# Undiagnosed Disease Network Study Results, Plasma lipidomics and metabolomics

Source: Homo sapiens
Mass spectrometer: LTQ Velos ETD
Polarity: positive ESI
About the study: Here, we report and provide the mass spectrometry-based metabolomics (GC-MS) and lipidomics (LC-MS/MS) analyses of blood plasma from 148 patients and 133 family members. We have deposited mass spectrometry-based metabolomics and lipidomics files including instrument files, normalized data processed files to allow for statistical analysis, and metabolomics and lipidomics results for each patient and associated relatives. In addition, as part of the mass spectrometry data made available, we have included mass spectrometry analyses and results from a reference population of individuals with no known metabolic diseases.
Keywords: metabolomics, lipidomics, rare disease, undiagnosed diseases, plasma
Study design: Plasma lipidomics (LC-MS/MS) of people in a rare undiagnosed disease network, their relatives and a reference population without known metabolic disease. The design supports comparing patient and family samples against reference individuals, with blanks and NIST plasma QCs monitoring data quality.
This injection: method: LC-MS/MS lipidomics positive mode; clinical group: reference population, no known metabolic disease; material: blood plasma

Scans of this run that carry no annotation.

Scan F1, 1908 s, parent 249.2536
idx;mz;Relative
1;118.143;27
2;132.159;100
3;231.166;12

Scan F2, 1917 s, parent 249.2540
idx;mz;Relative
1;132.141;100
2;231.148;11

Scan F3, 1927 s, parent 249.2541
idx;mz;Relative
1;118.141;25
2;132.146;100
3;231.134;10

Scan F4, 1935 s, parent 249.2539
idx;mz;Relative
1;118.119;28
2;132.107;100
3;231.166;12

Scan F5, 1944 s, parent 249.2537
idx;mz;Relative
1;118.118;29
2;132.137;100
3;231.141;11

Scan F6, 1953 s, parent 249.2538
idx;mz;Relative
1;118.150;26
2;132.143;100
3;231.166;12

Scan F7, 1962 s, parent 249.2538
idx;mz;Relative
1;118.148;29
2;132.115;100
3;231.159;11

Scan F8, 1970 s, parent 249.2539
idx;mz;Relative
1;118.147;28
2;132.104;100
3;231.146;11

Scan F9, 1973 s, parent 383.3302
idx;mz;Relative
1;239.136;13
2;253.192;18
3;295.166;17
4;301.285;13
5;309.232;12
6;323.209;30
7;325.216;14
8;327.085;28
9;365.246;100
10;366.205;12

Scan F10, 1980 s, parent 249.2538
idx;mz;Relative
1;118.128;28
2;132.112;100
3;189.091;3
4;231.172;11

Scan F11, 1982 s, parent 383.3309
idx;mz;Relative
1;123.013;10
2;247.220;9
3;253.155;16
4;295.151;13
5;301.262;8
6;323.203;27
7;325.167;14
8;327.103;22
9;365.196;100
10;366.141;11

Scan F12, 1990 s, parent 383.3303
idx;mz;Relative
1;253.255;19
2;295.190;19
3;301.323;10
4;309.204;10
5;323.247;34
6;325.207;10
7;327.110;29
8;347.320;9
9;365.336;100
10;366.350;10

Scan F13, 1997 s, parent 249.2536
idx;mz;Relative
1;118.138;25
2;132.154;100
3;231.156;11

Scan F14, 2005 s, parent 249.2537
idx;mz;Relative
1;118.124;27
2;132.091;100
3;231.113;12

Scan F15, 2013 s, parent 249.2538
idx;mz;Relative
1;118.128;28
2;132.120;100
3;231.127;11

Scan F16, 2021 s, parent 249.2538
idx;mz;Relative
1;118.098;29
2;132.137;100
3;231.136;11

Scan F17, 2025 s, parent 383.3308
idx;mz;Relative
1;247.275;11
2;251.181;10
3;253.237;13
4;295.227;18
5;301.212;12
6;323.187;30
7;325.227;11
8;327.054;23
9;347.263;11
10;365.269;100

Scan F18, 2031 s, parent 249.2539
idx;mz;Relative
1;118.117;28
2;132.097;100
3;231.140;12

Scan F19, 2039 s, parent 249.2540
idx;mz;Relative
1;118.098;27
2;132.137;100
3;231.140;11
